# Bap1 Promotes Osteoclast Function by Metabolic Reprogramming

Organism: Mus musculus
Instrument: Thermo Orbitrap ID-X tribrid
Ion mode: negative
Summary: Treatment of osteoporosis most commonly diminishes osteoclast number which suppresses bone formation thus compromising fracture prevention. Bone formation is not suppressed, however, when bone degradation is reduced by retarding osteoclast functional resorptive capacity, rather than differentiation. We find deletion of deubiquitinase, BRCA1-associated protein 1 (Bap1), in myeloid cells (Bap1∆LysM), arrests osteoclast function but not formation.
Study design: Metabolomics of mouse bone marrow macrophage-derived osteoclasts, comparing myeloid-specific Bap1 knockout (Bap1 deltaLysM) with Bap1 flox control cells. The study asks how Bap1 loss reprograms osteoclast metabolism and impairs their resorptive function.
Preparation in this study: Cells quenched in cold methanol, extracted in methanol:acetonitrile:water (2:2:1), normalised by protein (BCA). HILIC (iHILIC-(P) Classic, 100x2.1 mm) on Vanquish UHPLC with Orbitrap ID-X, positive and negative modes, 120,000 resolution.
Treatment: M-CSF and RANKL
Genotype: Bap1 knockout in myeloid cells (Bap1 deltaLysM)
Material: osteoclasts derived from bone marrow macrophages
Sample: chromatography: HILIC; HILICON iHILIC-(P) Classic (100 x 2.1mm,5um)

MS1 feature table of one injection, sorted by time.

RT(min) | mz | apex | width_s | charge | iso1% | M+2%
8.82 | 98.956 | 1.6e3 | 61 | - | - | -
8.82 | 227.166 | 1.2e3 | 17 | - | - | -
8.85 | 123.902 | 1.7e4 | 8 | - | - | -
8.85 | 126.905 | 1.0e4 | 49 | - | - | -
8.85 | 215.937 | 2.3e3 | 49 | - | - | -
8.85 | 414.859 | 2.3e3 | 25 | - | - | -
8.85 | 351.924 | 1.5e3 | 61 | - | - | -
8.85 | 108.020 | 1.4e3 | 38 | - | - | -
8.89 | 100.986 | 1.8e4 | 11 | - | - | -
8.89 | 353.029 | 5.9e3 | 11 | - | - | -
8.89 | 87.004 | 2.7e3 | 128 | - | - | -
8.89 | 214.833 | 2.4e3 | 34 | - | - | -
8.89 | 641.575 | 2.1e3 | 8 | - | - | -
8.89 | 146.036 | 1.2e3 | 42 | - | - | -
8.92 | 78.959 | 8.3e3 | 17 | - | - | -
8.92 | 610.552 | 1.5e3 | 11 | - | - | -
8.95 | 243.124 | 1.2e3 | 51 | - | - | -
8.98 | 93.001 | 1.9e4 | 40 | - | - | -
8.98 | 123.902 | 1.7e4 | 13 | - | - | -
8.98 | 352.045 | 1.4e4 | 10 | 1 | 10 | -
8.98 | 219.992 | 8.7e3 | 13 | - | - | -
8.98 | 326.845 | 5.4e3 | 42 | 2 | 35 | -
8.98 | 274.882 | 5.1e3 | 49 | - | - | -
8.98 | 289.010 | 4.2e3 | 11 | - | - | -
8.98 | 141.021 | 4.0e3 | 76 | - | - | -
8.98 | 218.031 | 3.0e3 | 8 | - | - | -
8.98 | 308.056 | 2.9e3 | 10 | - | - | -
8.98 | 414.071 | 1.8e3 | 11 | - | - | -
8.98 | 641.580 | 1.8e3 | 8 | - | - | -
8.98 | 402.995 | 1.6e3 | 10 | - | - | -
8.98 | 122.036 | 1.6e3 | 38 | - | - | -
8.98 | 818.110 | 1.3e3 | 10 | - | - | -
8.98 | 496.561 | 1.2e3 | 8 | - | - | -
9.01 | 111.020 | 8.2e3 | 30 | - | - | -
9.01 | 105.936 | 8.0e3 | 42 | - | - | -
9.01 | 398.076 | 2.1e3 | 8 | - | - | -
9.01 | 207.015 | 1.6e3 | 38 | - | - | -
9.01 | 97.030 | 1.4e3 | 175 | - | - | -
9.01 | 173.045 | 1.2e3 | 40 | - | - | -
9.04 | 116.928 | 2.2e4 | 32 | - | - | -
9.04 | 86.975 | 1.2e4 | 27 | - | - | -
9.04 | 370.056 | 7.3e3 | 11 | - | - | -
9.04 | 358.906 | 2.7e3 | 80 | - | - | -
9.04 | 497.065 | 2.3e3 | 11 | - | - | -
9.04 | 305.875 | 2.3e3 | 13 | - | - | -
9.08 | 101.024 | 1.3e4 | 27 | - | - | -
9.08 | 91.040 | 1.1e4 | 21 | - | - | -
9.08 | 80.965 | 8.8e3 | 72 | - | - | -
9.08 | 351.311 | 2.2e3 | 36 | - | - | -
9.08 | 296.882 | 1.5e3 | 50 | - | - | -
9.08 | 167.046 | 1.2e3 | 57 | - | - | -
9.08 | 346.835 | 1.2e3 | 15 | - | - | -
9.11 | 372.903 | 1.4e4 | 111 | - | - | -
9.11 | 526.885 | 6.0e3 | 46 | - | - | -
9.11 | 570.845 | 3.4e3 | 19 | - | - | -
9.11 | 130.041 | 3.0e3 | 21 | - | - | -
9.11 | 612.757 | 2.0e3 | 19 | - | - | -
9.11 | 172.063 | 1.4e3 | 13 | - | - | -
9.11 | 325.184 | 1.4e3 | 50 | - | - | -
9.11 | 388.876 | 1.3e3 | 59 | - | - | -
9.11 | 84.028 | 1.3e3 | 42 | - | - | -
9.14 | 159.066 | 2.8e3 | 72 | - | - | -
9.14 | 356.907 | 1.7e3 | 34 | - | - | -
9.14 | 260.920 | 1.4e3 | 97 | - | - | -
9.14 | 325.848 | 1.2e3 | 57 | - | - | -
9.17 | 97.041 | 8.0e3 | 10 | - | - | -
9.17 | 548.868 | 5.6e3 | 93 | - | - | -
9.17 | 210.992 | 1.4e3 | 19 | - | - | -
9.20 | 112.937 | 1.5e4 | 12 | - | - | -
9.20 | 338.988 | 2.9e3 | 15 | - | - | -
9.20 | 204.015 | 1.7e3 | 10 | - | - | -
9.20 | 724.830 | 1.5e3 | 48 | - | - | -
9.24 | 90.010 | 7.5e3 | 38 | - | - | -
9.24 | 404.095 | 2.1e3 | 10 | - | - | -
9.24 | 122.036 | 1.6e3 | 69 | - | - | -
9.24 | 113.055 | 1.2e3 | 173 | - | - | -
9.27 | 199.957 | 1.8e3 | 67 | - | - | -
9.30 | 123.902 | 1.7e4 | 48 | - | - | -
9.30 | 96.977 | 6.1e3 | 6 | - | - | -
9.30 | 312.901 | 4.5e3 | 103 | - | - | -
9.30 | 174.988 | 2.9e3 | 13 | - | - | -
9.30 | 201.136 | 1.7e3 | 10 | - | - | -
9.30 | 435.045 | 1.6e3 | 8 | - | - | -
9.30 | 661.582 | 1.4e3 | 10 | - | - | -
9.33 | 112.052 | 2.7e4 | 125 | - | - | -
9.33 | 92.022 | 5.9e3 | 67 | - | - | -
9.33 | 414.859 | 2.6e3 | 29 | - | - | -
9.33 | 209.009 | 2.4e3 | 17 | - | - | -
9.33 | 179.056 | 2.0e3 | 13 | - | - | -
9.33 | 326.348 | 2.0e3 | 19 | - | - | -
9.33 | 278.930 | 1.5e3 | 63 | - | - | -
9.36 | 252.934 | 8.3e3 | 115 | - | - | -
9.36 | 572.813 | 1.8e3 | 38 | - | - | -
9.40 | 114.056 | 8.2e3 | 136 | 1 | 10 | -
9.40 | 174.938 | 1.3e3 | 76 | - | - | -
9.40 | 255.018 | 1.2e3 | 15 | - | - | -
9.43 | 630.062 | 2.6e3 | 8 | - | - | -
9.43 | 235.923 | 2.4e3 | 88 | 1 | 26 | -
9.43 | 152.072 | 1.3e3 | 106 | - | - | -
9.46 | 126.905 | 9.8e3 | 50 | - | - | -
9.46 | 394.872 | 2.3e3 | 59 | - | - | -
9.49 | 100.986 | 1.7e4 | 12 | - | - | -
9.49 | 117.929 | 3.2e3 | 82 | - | - | -
9.52 | 194.906 | 2.6e4 | 57 | - | - | -
9.52 | 96.977 | 6.3e3 | 59 | - | - | -
9.52 | 145.087 | 1.4e3 | 167 | - | - | -
9.56 | 294.890 | 3.3e3 | 111 | - | - | -
9.56 | 236.920 | 1.5e3 | 119 | - | - | -
9.56 | 255.225 | 1.3e3 | 31 | - | - | -
9.59 | 116.928 | 2.3e4 | 35 | - | - | -
9.59 | 95.980 | 9.1e3 | 25 | - | - | -
9.59 | 272.883 | 3.2e3 | 29 | - | - | -
9.59 | 572.811 | 1.8e3 | 40 | - | - | -
9.59 | 67.030 | 1.3e3 | 11 | - | - | -
9.62 | 194.906 | 2.7e4 | 21 | - | - | -
9.62 | 111.020 | 8.1e3 | 31 | - | - | -
9.62 | 392.877 | 3.9e3 | 44 | - | - | -
9.65 | 130.087 | 2.0e4 | 17 | - | - | -
9.65 | 135.045 | 7.5e3 | 50 | - | - | -
9.65 | 195.906 | 4.4e3 | 50 | - | - | -
9.65 | 270.926 | 2.0e3 | 46 | - | - | -
9.65 | 241.002 | 1.7e3 | 15 | - | - | -
9.65 | 192.911 | 1.5e3 | 59 | - | - | -
9.65 | 181.052 | 1.3e3 | 25 | - | - | -
9.65 | 113.989 | 1.2e3 | 81 | - | - | -
9.68 | 116.928 | 2.2e4 | 13 | - | - | -
9.68 | 91.030 | 1.6e4 | 75 | - | - | -
9.68 | 91.040 | 1.4e4 | 38 | - | - | -
9.68 | 115.051 | 1.1e4 | 59 | - | - | -
9.68 | 78.959 | 7.4e3 | 23 | - | - | -
9.68 | 124.007 | 6.4e3 | 15 | - | - | -
9.68 | 255.230 | 5.5e3 | 40 | - | - | -
9.68 | 152.002 | 2.2e3 | 19 | - | - | -
9.68 | 156.952 | 2.2e3 | 19 | - | - | -
9.68 | 87.020 | 1.9e3 | 184 | - | - | -
9.68 | 135.945 | 1.7e3 | 44 | - | - | -
9.68 | 227.165 | 1.4e3 | 27 | - | - | -
9.72 | 83.025 | 3.3e4 | 179 | - | - | -
9.72 | 87.009 | 1.5e4 | 11 | - | - | -
9.72 | 166.054 | 1.4e4 | 106 | - | - | -
9.72 | 173.497 | 4.3e3 | 23 | - | - | -
9.72 | 570.849 | 3.2e3 | 69 | - | - | -
9.72 | 183.103 | 1.6e3 | 34 | - | - | -
9.72 | 163.061 | 1.3e3 | 81 | - | - | -
9.75 | 155.002 | 1.2e4 | 160 | - | - | -
9.75 | 118.030 | 2.3e3 | 101 | - | - | -
9.75 | 592.830 | 1.7e3 | 71 | - | - | -
9.75 | 243.124 | 1.6e3 | 138 | - | - | -
9.75 | 594.794 | 1.6e3 | 97 | - | - | -
9.75 | 327.342 | 1.2e3 | 56 | - | - | -
9.75 | 135.050 | 1.2e3 | 44 | - | - | -
9.78 | 330.911 | 3.4e3 | 111 | - | - | -
9.81 | 89.025 | 2.8e4 | 11 | - | - | -
9.81 | 101.024 | 1.5e4 | 38 | - | - | -
9.81 | 141.021 | 3.7e3 | 98 | - | - | -
9.81 | 320.062 | 2.6e3 | 17 | - | - | -
9.84 | 130.087 | 2.0e4 | 13 | - | - | -
9.84 | 121.041 | 1.7e4 | 10 | - | - | -
9.84 | 86.975 | 9.2e3 | 58 | - | - | -
9.84 | 135.045 | 7.6e3 | 10 | - | - | -
9.84 | 196.976 | 6.4e3 | 10 | - | - | -
9.84 | 327.840 | 6.3e3 | 36 | - | - | -
9.84 | 336.845 | 2.9e3 | 19 | - | - | -
9.84 | 317.860 | 2.5e3 | 27 | - | - | -
9.84 | 178.915 | 2.2e3 | 27 | - | - | -
9.84 | 358.838 | 2.0e3 | 17 | - | - | -
9.84 | 153.067 | 1.7e3 | 61 | - | - | -
9.84 | 72.993 | 1.5e3 | 33 | - | - | -
9.84 | 410.859 | 1.2e3 | 94 | - | - | -
9.87 | 128.035 | 3.3e4 | 10 | - | - | -
9.87 | 93.019 | 4.3e3 | 103 | - | - | -
9.87 | 526.886 | 4.1e3 | 31 | - | - | -
9.87 | 156.950 | 3.1e3 | 94 | - | - | -
9.94 | 144.975 | 1.2e4 | 136 | - | - | -
9.94 | 592.831 | 1.7e3 | 35 | - | - | -
9.97 | 134.047 | 1.9e4 | 138 | - | - | -
9.97 | 116.928 | 1.7e4 | 19 | - | - | -
9.97 | 159.114 | 1.6e3 | 12 | - | - | -
9.97 | 184.061 | 1.3e3 | 40 | - | - | -
10.00 | 87.009 | 1.7e4 | 33 | - | - | -
10.00 | 170.997 | 3.5e3 | 111 | - | - | -
10.00 | 174.963 | 2.1e3 | 27 | - | - | -
10.04 | 126.056 | 2.0e3 | 115 | - | - | -
10.04 | 67.030 | 1.3e3 | 40 | - | - | -
10.07 | 93.009 | 3.7e4 | 119 | 1 | 5 | -
10.07 | 74.025 | 2.6e4 | 193 | - | - | -
10.07 | 194.906 | 2.1e4 | 31 | - | - | -
10.07 | 130.087 | 2.0e4 | 12 | - | - | -
10.07 | 95.980 | 9.3e3 | 42 | - | - | -
10.07 | 147.030 | 3.5e3 | 84 | - | - | -
10.07 | 198.954 | 2.7e3 | 146 | - | - | -
10.07 | 570.849 | 2.6e3 | 21 | - | - | -
10.07 | 130.041 | 2.6e3 | 153 | - | - | -
10.07 | 256.906 | 2.6e3 | 69 | - | - | -
10.07 | 416.868 | 2.1e3 | 15 | - | - | -
10.07 | 105.046 | 1.4e3 | 79 | - | - | -
10.07 | 230.914 | 1.3e3 | 13 | - | - | -
10.07 | 280.236 | 1.2e3 | 107 | - | - | -
10.10 | 121.041 | 1.8e4 | 25 | - | - | -
10.10 | 236.931 | 2.3e3 | 33 | - | - | -
10.10 | 124.052 | 2.1e3 | 199 | - | - | -
10.10 | 326.845 | 1.6e3 | 23 | - | - | -
10.10 | 161.082 | 1.2e3 | 208 | - | - | -
10.13 | 91.030 | 1.5e4 | 21 | - | - | -
10.13 | 235.954 | 4.0e3 | 12 | - | - | -
10.13 | 133.052 | 1.7e3 | 17 | - | - | -
10.13 | 403.832 | 1.3e3 | 13 | - | - | -
10.13 | 115.062 | 1.2e3 | 37 | - | - | -
10.16 | 101.024 | 1.4e4 | 15 | - | - | -
10.16 | 90.010 | 6.4e3 | 69 | - | - | -
10.16 | 93.019 | 3.7e3 | 13 | - | - | -
10.16 | 154.942 | 1.4e3 | 123 | - | - | -
10.16 | 156.952 | 1.2e3 | 21 | - | - | -
10.20 | 115.051 | 1.2e4 | 54 | - | - | -
10.20 | 111.020 | 9.4e3 | 38 | - | - | -
10.20 | 88.004 | 8.0e3 | 71 | - | - | -
10.20 | 238.109 | 1.4e3 | 67 | - | - | -
10.23 | 116.928 | 1.6e4 | 38 | - | - | -
10.23 | 126.905 | 9.4e3 | 19 | - | - | -
10.23 | 80.965 | 8.2e3 | 63 | - | - | -
10.23 | 78.959 | 7.1e3 | 33 | - | - | -
10.23 | 138.067 | 1.2e3 | 37 | - | - | -
10.26 | 158.925 | 2.6e4 | 12 | - | - | -
10.26 | 238.889 | 2.3e4 | 6 | - | - | -
10.26 | 88.041 | 2.1e4 | 10 | - | - | -
10.26 | 144.975 | 1.2e4 | 19 | - | - | -
10.26 | 436.838 | 5.6e3 | 17 | - | - | -
10.26 | 238.885 | 4.8e3 | 8 | - | - | -
10.26 | 414.856 | 4.4e3 | 13 | - | - | -
10.26 | 458.820 | 3.4e3 | 13 | - | - | -
10.26 | 316.869 | 2.8e3 | 8 | - | - | -
10.26 | 612.802 | 2.3e3 | 13 | - | - | -
10.29 | 260.874 | 2.5e4 | 13 | - | - | -
10.29 | 87.009 | 1.4e4 | 6 | - | - | -
10.29 | 114.936 | 5.4e3 | 102 | - | - | -
10.29 | 282.856 | 4.4e3 | 13 | - | - | -
10.29 | 478.793 | 1.8e3 | 8 | - | - | -
10.29 | 500.773 | 1.7e3 | 8 | - | - | -
10.29 | 522.756 | 1.6e3 | 8 | - | - | -
10.29 | 648.873 | 1.5e3 | 10 | - | - | -
10.29 | 342.316 | 1.3e3 | 38 | - | - | -
10.32 | 323.146 | 8.3e3 | 13 | 1 | 14 | -
10.36 | 96.960 | 1.3e4 | 15 | - | - | -
10.36 | 91.040 | 1.3e4 | 19 | - | - | -
10.36 | 218.899 | 2.2e3 | 21 | - | - | -
10.36 | 122.036 | 1.8e3 | 88 | - | - | -
10.36 | 141.067 | 1.6e3 | 115 | - | - | -
10.36 | 480.801 | 1.6e3 | 15 | - | - | -
10.36 | 634.784 | 1.3e3 | 15 | - | - | -
10.39 | 123.902 | 2.1e4 | 46 | - | - | -
10.39 | 93.019 | 4.0e3 | 23 | - | - | -
10.39 | 160.025 | 2.6e3 | 90 | - | - | -
10.39 | 156.041 | 1.8e3 | 52 | - | - | -
10.39 | 270.102 | 1.3e3 | 61 | - | - | -
10.42 | 101.024 | 1.6e4 | 40 | - | - | -
10.42 | 91.030 | 1.4e4 | 6 | - | - | -
10.45 | 116.035 | 1.4e4 | 21 | - | - | -
10.45 | 151.061 | 1.8e3 | 19 | - | - | -
10.45 | 177.067 | 1.4e3 | 113 | - | - | -
10.48 | 91.030 | 1.5e4 | 33 | 1 | 7 | -
10.48 | 145.098 | 1.3e4 | 12 | - | - | -
10.48 | 147.030 | 3.3e3 | 10 | - | - | -
10.48 | 343.044 | 3.2e3 | 12 | - | - | -
10.48 | 153.031 | 1.7e3 | 48 | - | - | -
10.52 | 98.025 | 2.8e4 | 150 | - | - | -
10.52 | 91.024 | 2.6e3 | 36 | - | - | -
10.52 | 365.026 | 1.7e3 | 12 | - | - | -
10.55 | 196.939 | 3.8e4 | 21 | - | - | -
10.55 | 121.041 | 1.9e4 | 27 | - | - | -
10.55 | 144.975 | 1.4e4 | 10 | - | - | -
10.55 | 126.905 | 8.8e3 | 17 | - | - | -
10.55 | 174.041 | 1.8e3 | 73 | - | - | -
10.55 | 90.028 | 1.4e3 | 104 | - | - | -
10.55 | 594.794 | 1.4e3 | 21 | - | - | -
10.55 | 147.056 | 1.2e3 | 115 | - | - | -
10.58 | 97.041 | 8.8e3 | 12 | - | - | -
10.58 | 414.858 | 2.2e3 | 40 | - | - | -
10.58 | 294.916 | 1.4e3 | 185 | - | - | -
10.58 | 68.996 | 1.4e3 | 44 | - | - | -
10.58 | 280.236 | 1.2e3 | 13 | - | - | -
10.58 | 160.040 | 1.2e3 | 52 | - | - | -
10.61 | 128.035 | 3.3e4 | 79 | - | - | -
10.61 | 74.025 | 2.1e4 | 17 | - | - | -
10.61 | 96.970 | 2.1e4 | 54 | - | - | -
10.61 | 124.007 | 1.0e4 | 8 | - | - | -
10.61 | 96.960 | 9.7e3 | 10 | - | - | -
10.61 | 155.046 | 4.0e3 | 189 | - | - | -
10.61 | 308.099 | 3.8e3 | 8 | - | - | -
10.61 | 132.030 | 3.3e3 | 25 | - | - | -
10.61 | 146.046 | 3.0e3 | 15 | - | - | -
10.61 | 152.002 | 2.9e3 | 6 | - | - | -
10.61 | 570.848 | 2.7e3 | 23 | - | - | -
10.61 | 133.014 | 2.4e3 | 11 | - | - | -
10.61 | 132.868 | 1.8e3 | 31 | - | - | -
10.61 | 110.985 | 1.8e3 | 8 | - | - | -
10.64 | 83.025 | 3.3e4 | 15 | - | - | -
10.64 | 130.087 | 2.0e4 | 75 | - | - | -
10.64 | 178.051 | 1.4e4 | 46 | - | - | -
10.64 | 144.975 | 1.3e4 | 13 | - | - | -
10.64 | 116.959 | 3.6e3 | 200 | - | - | -
10.64 | 205.072 | 1.2e3 | 23 | - | - | -
10.68 | 154.947 | 7.1e3 | 84 | - | - | -
10.71 | 116.035 | 1.6e4 | 19 | - | - | -
10.71 | 178.060 | 5.1e3 | 13 | - | - | -
10.71 | 195.086 | 4.1e3 | 13 | - | - | -
10.71 | 156.078 | 3.0e3 | 11 | - | - | -
10.71 | 393.032 | 2.4e3 | 17 | - | - | -
10.71 | 547.013 | 1.7e3 | 10 | - | - | -
10.71 | 215.093 | 1.2e3 | 106 | - | - | -
10.74 | 131.083 | 3.7e4 | 11 | 1 | 6 | -
10.74 | 371.050 | 3.7e3 | 17 | - | - | -
10.74 | 525.033 | 2.3e3 | 13 | - | - | -
10.74 | 148.052 | 1.8e3 | 23 | - | - | -
10.74 | 166.051 | 1.4e3 | 71 | - | - | -
10.77 | 318.858 | 1.1e4 | 11 | - | - | -
10.77 | 82.041 | 1.0e4 | 23 | - | - | -
10.77 | 96.977 | 6.3e3 | 21 | - | - | -
10.77 | 158.925 | 6.1e3 | 13 | - | - | -
10.77 | 107.050 | 2.5e3 | 77 | - | - | -
10.77 | 136.052 | 2.2e3 | 155 | - | - | -
10.77 | 129.067 | 1.2e3 | 36 | - | - | -
10.80 | 201.113 | 1.6e3 | 73 | - | - | -
10.83 | 96.970 | 1.5e4 | 11 | - | - | -
10.83 | 114.056 | 8.1e3 | 61 | - | - | -
10.83 | 174.961 | 3.3e3 | 65 | - | - | -
10.83 | 84.028 | 1.5e3 | 13 | - | - | -
10.87 | 172.958 | 7.9e3 | 157 | - | - | -
10.87 | 96.960 | 7.3e3 | 19 | - | - | -
10.87 | 78.959 | 5.5e3 | 23 | - | - | -
10.87 | 93.019 | 4.3e3 | 61 | - | - | -
10.87 | 145.051 | 3.0e3 | 8 | - | - | -
10.87 | 111.056 | 2.8e3 | 183 | - | - | -
10.87 | 94.982 | 2.6e3 | 58 | - | - | -
10.87 | 99.028 | 1.4e3 | 216 | - | - | -
10.87 | 132.012 | 1.4e3 | 151 | - | - | -
10.87 | 113.055 | 1.2e3 | 61 | - | - | -
10.90 | 144.975 | 1.2e4 | 10 | - | - | -
10.90 | 526.886 | 3.2e3 | 52 | - | - | -
10.90 | 172.063 | 2.2e3 | 38 | - | - | -
10.90 | 592.831 | 2.0e3 | 25 | - | - | -
10.90 | 149.047 | 1.9e3 | 63 | - | - | -
10.90 | 117.004 | 1.6e3 | 33 | - | - | -
10.90 | 117.031 | 1.4e3 | 50 | - | - | -
10.90 | 77.015 | 1.3e3 | 63 | - | - | -
10.93 | 121.041 | 1.8e4 | 29 | - | - | -
10.93 | 101.024 | 1.6e4 | 46 | - | - | -
10.93 | 91.040 | 1.4e4 | 25 | - | - | -
10.93 | 173.497 | 4.2e3 | 13 | - | - | -
10.93 | 271.228 | 1.2e3 | 102 | - | - | -
10.96 | 91.030 | 1.5e4 | 27 | - | - | -
10.96 | 126.905 | 9.3e3 | 21 | - | - | -
10.96 | 111.020 | 8.2e3 | 12 | - | - | -
10.96 | 235.954 | 7.9e3 | 65 | - | - | -
10.96 | 548.867 | 4.9e3 | 67 | - | - | -
10.96 | 212.835 | 2.3e3 | 174 | - | - | -
10.96 | 358.906 | 1.9e3 | 31 | - | - | -
10.96 | 83.014 | 1.7e3 | 96 | - | - | -
10.96 | 572.810 | 1.7e3 | 13 | - | - | -
10.96 | 259.119 | 1.5e3 | 75 | - | - | -
10.96 | 159.031 | 1.4e3 | 75 | - | - | -
11.00 | 93.009 | 3.8e4 | 54 | - | - | -
11.00 | 123.902 | 1.8e4 | 52 | - | - | -
11.00 | 96.970 | 1.7e4 | 23 | - | - | -
11.00 | 199.098 | 1.9e3 | 82 | - | - | -
11.00 | 162.031 | 1.9e3 | 56 | - | - | -
11.00 | 118.993 | 1.4e3 | 86 | - | - | -
11.00 | 494.844 | 1.2e3 | 38 | - | - | -
11.03 | 100.986 | 1.9e4 | 8 | - | - | -
11.03 | 123.902 | 1.5e4 | 15 | - | - | -
11.03 | 115.051 | 1.2e4 | 6 | - | - | -
11.03 | 96.960 | 9.9e3 | 12 | - | - | -
11.03 | 101.061 | 2.6e3 | 134 | - | - | -
11.03 | 156.030 | 1.3e3 | 69 | - | - | -
11.12 | 92.025 | 6.2e3 | 136 | - | - | -
11.12 | 96.977 | 5.5e3 | 17 | - | - | -
11.12 | 548.869 | 4.6e3 | 27 | - | - | -
11.12 | 398.824 | 4.3e3 | 10 | - | - | -
11.12 | 526.886 | 2.9e3 | 17 | - | - | -
11.12 | 209.893 | 2.4e3 | 8 | - | - | -
11.12 | 294.890 | 1.6e3 | 33 | - | - | -
11.12 | 141.092 | 1.3e3 | 142 | - | - | -
11.15 | 194.906 | 2.1e4 | 12 | - | - | -
11.15 | 121.041 | 1.8e4 | 8 | - | - | -
11.15 | 116.928 | 1.6e4 | 21 | - | - | -
11.15 | 82.041 | 1.1e4 | 27 | - | - | -
11.15 | 135.045 | 9.3e3 | 148 | - | - | -
11.15 | 90.010 | 7.0e3 | 80 | - | - | -
11.15 | 92.022 | 6.4e3 | 117 | - | - | -
11.15 | 294.179 | 3.4e3 | 136 | - | - | -
11.15 | 414.859 | 2.8e3 | 25 | - | - | -
11.15 | 410.859 | 1.5e3 | 69 | - | - | -
11.15 | 156.951 | 1.5e3 | 38 | - | - | -
11.19 | 96.960 | 1.2e4 | 21 | - | - | -
11.19 | 216.925 | 9.4e3 | 82 | - | - | -
11.19 | 94.993 | 5.2e3 | 42 | - | - | -
11.19 | 78.959 | 4.4e3 | 8 | - | - | -
11.19 | 570.848 | 3.5e3 | 36 | - | - | -
11.19 | 258.882 | 2.5e3 | 15 | - | - | -
11.19 | 156.950 | 2.3e3 | 59 | - | - | -
11.22 | 112.004 | 1.9e3 | 56 | - | - | -
